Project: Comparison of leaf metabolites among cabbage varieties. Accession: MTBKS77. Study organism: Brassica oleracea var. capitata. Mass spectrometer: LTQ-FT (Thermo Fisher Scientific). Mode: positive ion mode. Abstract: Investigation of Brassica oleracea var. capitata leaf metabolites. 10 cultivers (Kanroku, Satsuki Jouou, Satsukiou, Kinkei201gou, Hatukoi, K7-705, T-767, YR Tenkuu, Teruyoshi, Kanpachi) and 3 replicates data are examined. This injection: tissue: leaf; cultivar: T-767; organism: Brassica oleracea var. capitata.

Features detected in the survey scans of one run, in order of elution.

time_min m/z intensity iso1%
0.18 381.036 3.4e3 -
0.22 821.390 1.8e3 -
0.30 309.004 3.0e4 -
0.33 309.986 4.4e3 -
0.36 609.230 4.4e3 -
0.36 1217.606 2.3e3 -
0.36 611.310 1.7e3 -
0.36 821.359 1.6e3 84
0.39 267.951 1.9e4 -
0.39 1103.640 1.7e3 -
0.42 1279.557 2.9e3 -
0.42 1081.556 2.5e3 -
0.50 311.001 3.3e4 -
0.50 267.951 2.0e4 -
0.54 223.638 2.5e3 -
0.54 1218.609 2.1e3 -
0.57 609.203 1.8e3 -
0.60 1217.519 3.9e3 -
0.60 609.220 3.3e3 -
0.60 1123.794 2.6e3 -
0.60 1103.745 2.1e3 -
0.63 1361.159 2.4e3 -
0.67 235.179 2.4e4 -
0.67 611.267 2.6e3 -
0.70 311.999 6.0e3 -
0.75 311.001 3.1e4 -
0.75 309.986 4.3e3 -
0.75 378.040 4.2e3 -
0.78 609.332 1.7e3 -
0.81 810.340 1.2e4 -
0.81 609.222 3.0e3 -
0.81 1127.693 2.4e3 -
0.84 309.004 3.0e4 -
0.84 1114.523 3.3e3 -
0.84 1217.607 2.2e3 -
0.87 1279.559 3.0e3 -
0.87 812.404 2.7e3 -
0.87 1125.761 1.9e3 -
0.90 308.977 3.2e3 -
0.94 313.992 4.7e3 -
0.98 812.378 2.3e3 -
1.05 265.954 1.9e4 -
1.05 267.951 1.9e4 -
1.05 1118.650 3.1e3 -
1.08 379.038 4.7e3 -
1.11 312.000 4.3e3 -
1.14 1081.551 3.5e3 -
1.14 821.390 2.8e3 107
1.14 1122.550 2.7e3 -
1.18 818.872 2.8e3 -
1.18 267.945 2.7e3 -
1.29 236.184 2.9e4 -
1.29 835.412 3.1e3 -
1.29 811.941 1.8e3 -
1.32 265.954 2.0e4 -
1.32 540.612 1.1e4 -
1.32 642.275 2.4e3 -
1.32 223.631 2.3e3 -
1.35 311.001 2.8e4 -
1.35 307.989 5.0e3 -
1.35 810.475 2.5e3 64
1.38 1103.640 2.4e3 -
1.42 378.027 2.8e3 -
1.42 626.346 2.0e3 -
1.46 1280.559 2.7e3 -
1.50 1125.617 2.8e3 -
1.56 984.312 2.9e3 -
1.60 829.390 4.2e3 -
1.60 223.635 3.3e3 -
1.60 266.957 2.3e3 -
1.60 1124.800 1.6e3 -
1.63 1123.506 1.6e3 -
1.66 844.459 4.9e3 -
1.66 1337.880 4.5e3 -
1.66 1080.221 3.1e3 -
1.66 376.046 2.7e3 -
1.66 1419.188 2.7e3 -
1.66 1233.551 2.6e3 -
1.66 812.376 1.8e3 -
1.66 267.954 1.7e3 -
1.66 308.992 1.5e3 -
1.70 267.951 2.0e4 -
1.70 1123.717 1.7e4 -
1.70 269.948 5.4e3 -
1.70 309.986 4.3e3 -
1.70 1220.565 3.9e3 -
1.70 539.626 3.4e3 -
1.70 609.325 2.2e3 -
1.73 236.184 2.9e4 -
1.73 1101.633 9.6e3 57
1.73 609.230 5.5e3 -
1.73 610.242 4.3e3 -
1.73 1123.795 2.9e3 -
1.73 1142.656 1.7e3 -
1.73 1123.826 1.5e3 -
1.77 1218.609 2.5e3 -
1.77 1103.772 1.8e3 -
1.80 821.891 3.0e3 -
1.80 1125.761 2.2e3 -
1.80 821.362 1.6e3 -
1.83 380.032 9.3e3 -
1.83 311.970 1.1e3 -
1.86 311.988 6.0e3 -
1.90 609.269 3.7e4 -
1.90 309.004 2.7e4 10
1.90 821.391 3.2e3 -
1.90 1114.971 1.7e3 -
1.97 1122.548 2.0e3 100
2.01 308.004 2.1e4 -
2.01 312.998 9.5e3 -
2.01 1114.988 2.0e3 -
2.04 311.001 2.8e4 -
2.04 377.041 8.2e3 -
2.07 378.035 3.8e4 16
2.07 265.954 1.9e4 -
2.07 540.612 1.1e4 77
2.07 834.391 1.9e3 -
2.13 1102.636 5.9e3 -
2.13 1080.219 2.8e3 -
2.13 1124.799 1.9e3 -
2.18 609.221 3.3e3 -
2.21 313.992 5.2e3 -
2.21 307.989 5.1e3 -
2.21 642.274 2.5e3 -
2.21 223.628 1.4e3 -
2.24 309.004 2.8e4 -
2.24 1101.632 1.0e4 -
2.24 811.343 3.8e3 -
2.24 309.986 3.8e3 -
2.24 1102.562 1.7e3 -
2.28 269.948 4.3e3 -
2.28 1081.221 3.8e3 -
2.28 1419.190 3.0e3 -
2.28 382.029 2.6e3 -
2.28 609.348 1.9e3 -
2.28 818.872 1.7e3 -
2.28 312.991 1.6e3 -
2.31 309.005 2.1e4 9
2.31 608.266 4.3e3 -
2.34 1103.639 2.9e3 -
2.34 1119.656 2.2e3 -
2.37 539.623 3.4e3 -
2.37 611.277 3.2e3 -
2.37 609.324 2.6e3 -
2.37 1361.163 2.0e3 -
2.42 1101.617 8.1e3 74
2.42 1337.870 2.8e3 -
2.49 835.411 3.5e3 -
2.49 810.977 2.0e3 -
2.49 821.868 2.0e3 -
2.52 1118.651 1.8e3 -
2.55 307.989 5.3e3 -
2.58 269.948 4.2e3 -
2.61 265.954 1.9e4 -
2.61 821.893 3.4e3 -
2.61 611.311 2.6e3 -
2.61 1103.620 1.8e3 -
2.66 818.369 3.1e3 -
2.66 235.186 2.5e3 -
2.66 642.275 2.1e3 -
2.69 1123.716 1.5e4 -
2.69 376.033 6.0e3 -
2.69 818.396 4.0e3 -
2.69 308.977 2.7e3 -
2.72 378.035 3.7e4 17
2.72 309.004 2.9e4 7
2.72 267.951 1.8e4 -
2.79 308.997 4.2e3 -
2.79 1139.582 2.2e3 -
2.79 625.250 2.0e3 -
2.82 1217.607 1.9e3 -
2.85 1080.888 5.1e3 -
2.85 1103.639 2.7e3 -
2.90 1362.767 4.5e3 -
2.90 265.949 3.7e3 -
2.90 834.890 1.7e3 -
2.93 378.035 4.0e4 -
2.93 380.032 1.2e4 -
2.93 312.998 9.3e3 -
2.93 1126.546 3.5e3 -
2.93 1115.022 2.8e3 -
2.96 308.004 2.0e4 14
2.96 810.842 7.2e3 -
2.96 822.411 4.6e3 -
2.99 1218.520 2.1e3 -
3.02 313.992 4.2e3 -
3.02 541.281 3.0e3 -
3.02 811.942 2.7e3 -
3.02 609.221 2.6e3 -
3.02 1122.554 1.2e3 -
3.06 311.001 2.9e4 -
3.06 821.866 1.9e3 -
3.06 236.177 1.6e3 -
3.09 843.407 1.4e3 -
3.14 381.036 2.6e3 -
3.17 265.954 1.3e4 -
3.17 307.989 4.6e3 -
3.17 580.274 1.8e3 -
3.17 1114.980 1.3e3 -
3.20 1279.557 2.7e3 -
3.24 610.319 1.6e3 -
3.27 312.998 7.7e3 -
3.27 378.026 3.3e3 -
3.27 269.947 3.0e3 -
3.27 1233.548 2.9e3 -
3.30 1125.727 3.2e3 -
3.35 609.269 3.1e4 -
3.35 611.311 1.4e3 -
3.38 613.275 1.9e3 -
3.38 812.382 1.9e3 -
3.42 236.184 2.4e4 -
3.42 1081.223 3.5e3 -
3.42 223.629 2.2e3 -
3.45 378.035 3.7e4 -
3.48 236.182 6.7e3 -
3.48 308.997 3.4e3 -
3.48 611.277 2.8e3 -
3.51 376.034 7.8e3 -
3.51 1337.877 3.9e3 -
3.51 1217.475 2.8e3 -
3.51 1118.654 2.1e3 -
3.54 1101.632 9.5e3 -
3.54 269.948 4.0e3 -
3.54 810.978 2.0e3 -
3.59 309.004 2.6e4 -
3.59 267.951 1.7e4 -
3.59 380.032 1.1e4 -
3.59 810.341 9.0e3 40
3.59 376.043 4.0e3 -
3.59 1419.692 3.3e3 -
3.59 309.986 3.3e3 -
3.59 311.005 2.2e3 -
3.66 1142.660 2.3e3 -
3.66 812.401 1.8e3 -
3.69 379.040 3.7e3 -
3.69 308.977 2.1e3 -
3.72 608.275 4.0e3 -
3.72 223.632 2.3e3 -
3.72 811.941 1.5e3 -
3.80 309.004 2.4e4 9
3.80 986.309 3.4e3 -
3.80 1218.609 2.4e3 -
3.83 267.951 1.6e4 -
3.83 844.458 4.5e3 -
3.83 1279.555 3.6e3 -
3.87 1119.658 1.4e3 -
3.90 378.035 3.8e4 -
3.90 236.184 2.3e4 -
3.90 1101.558 2.9e3 -
3.90 1123.459 1.2e3 -
3.93 308.004 1.7e4 -
3.93 309.986 3.3e3 -
3.93 1217.605 2.6e3 -
3.93 1234.553 2.2e3 -
3.93 811.960 1.5e3 -
3.93 235.187 1.4e3 -
3.96 821.360 2.0e3 -
4.02 984.312 3.4e3 -
4.02 1123.053 2.8e3 -
4.02 1123.506 2.1e3 -
4.02 810.324 1.6e3 -
4.02 658.269 1.4e3 -
4.02 1448.128 1.4e3 -
4.02 280.006 1.4e3 -
4.02 1361.155 1.3e3 -
4.05 236.184 2.6e4 -
4.05 269.948 3.9e3 -
4.05 1419.195 2.7e3 -
4.05 812.404 1.9e3 -
4.05 1107.708 1.8e3 -
4.05 811.941 1.7e3 -
4.08 1139.580 2.6e3 51
4.08 611.232 1.5e3 -
4.08 821.864 1.5e3 -
4.08 843.405 1.3e3 -
4.12 378.028 3.1e3 -
4.12 267.946 1.6e3 -
4.12 380.022 1.1e3 -
4.15 1127.694 2.5e3 -
4.15 223.629 2.0e3 -
4.18 1280.559 2.7e3 -
4.18 359.754 2.3e3 -
4.23 376.043 3.2e3 -
4.23 609.221 2.2e3 -
4.26 311.995 3.7e4 23
4.26 311.001 2.2e4 -
4.26 309.004 2.1e4 -
4.26 267.951 1.4e4 -
4.26 380.032 1.0e4 24
4.26 540.612 6.5e3 -
4.26 1124.538 4.0e3 -
4.26 378.041 3.9e3 -
4.26 307.989 3.8e3 -
4.26 810.825 2.5e3 -
4.26 309.986 1.9e3 -
4.26 1419.694 1.9e3 -
4.26 609.210 1.3e3 -
4.30 265.954 1.6e4 -
4.30 1124.830 1.4e3 -
4.33 377.041 5.2e3 -
4.33 1103.642 1.4e3 -
4.37 818.369 2.5e3 -
4.37 1123.053 1.7e3 -
4.45 609.324 2.1e3 -
4.48 1101.615 5.0e3 -
4.48 1125.760 2.3e3 -
4.48 308.977 1.8e3 -
4.48 312.992 1.6e3 -
4.51 309.004 1.9e4 10
4.51 267.953 2.0e3 -
4.51 843.437 1.6e3 -
4.58 265.954 1.5e4 -
4.58 381.035 2.4e3 -
4.58 818.872 1.7e3 -
4.61 223.626 2.7e3 -
4.61 1103.619 1.4e3 -
4.61 310.989 9.2e2 -
4.66 269.948 3.6e3 -
4.66 642.275 2.0e3 -
4.66 1119.648 1.8e3 -
4.70 1126.608 1.2e3 -
4.73 610.241 2.8e3 -
4.73 309.986 2.2e3 -
4.73 810.978 1.3e3 -
4.77 376.038 3.8e4 -
4.77 311.995 3.6e4 -
4.77 311.001 2.0e4 -
4.77 309.004 2.0e4 -
4.77 1081.223 3.4e3 -
4.77 313.991 3.3e3 -
4.77 269.947 3.3e3 -
4.77 611.276 1.6e3 -
4.77 307.987 1.4e3 -
4.77 811.844 8.5e2 -
4.80 540.946 4.2e3 -
4.80 309.986 2.5e3 -
4.80 811.941 1.6e3 -
4.80 843.412 1.3e3 -
4.84 376.043 3.1e3 -
4.84 1118.652 1.7e3 -
4.89 377.041 6.3e3 -
4.89 223.627 3.5e3 -
4.89 811.457 2.4e3 -
4.89 1124.796 2.3e3 -
4.89 609.325 1.5e3 -
4.95 308.010 1.6e3 -
4.95 1124.827 9.1e2 -
4.99 269.947 2.8e3 -
4.99 811.479 1.4e3 -
5.02 236.184 2.2e4 -
5.02 1219.470 1.2e3 -
5.02 1218.611 1.2e3 -
5.05 1080.219 3.1e3 -
5.05 829.390 2.2e3 -
5.10 1233.549 3.5e3 54
5.17 1102.619 4.3e3 -
5.17 811.878 3.6e3 -
5.17 313.992 3.0e3 -
5.17 267.949 2.9e3 -
5.21 312.998 5.6e3 -
5.21 265.949 2.7e3 -
5.21 269.810 2.6e3 -
5.21 1139.572 2.0e3 -
5.24 631.262 2.0e3 -
5.24 812.378 1.7e3 -
5.24 985.314 1.3e3 -
5.32 378.035 3.4e4 -
5.32 377.041 5.9e3 -
5.32 1123.049 2.1e3 -
5.35 236.182 5.4e3 -
5.35 1362.765 4.2e3 -
5.35 1217.466 3.4e3 -
5.35 1279.553 2.1e3 -
5.35 843.411 2.0e3 -
5.39 311.001 1.7e4 8
5.39 1101.616 5.6e3 -
5.39 821.390 3.8e3 78
5.42 267.951 1.4e4 -
5.42 818.396 4.5e3 -
5.42 821.866 1.9e3 -
5.45 311.995 3.5e4 18
5.45 309.004 2.2e4 -
5.45 380.032 9.4e3 26
5.45 309.986 2.5e3 -
5.53 1124.538 3.8e3 -
5.53 829.391 2.8e3 -
5.53 1125.760 2.6e3 -
5.53 1140.584 2.0e3 -
5.57 377.041 6.6e3 -
5.57 379.038 5.3e3 -
5.57 1102.637 4.0e3 40
5.57 610.241 2.5e3 -
5.57 1124.796 1.9e3 -
5.60 1123.715 1.4e4 -
5.60 811.942 1.3e3 -
5.64 269.948 3.3e3 -
5.64 822.394 1.9e3 -
5.67 1218.609 1.2e3 -
5.70 378.035 3.1e4 -
5.70 1080.219 3.3e3 -
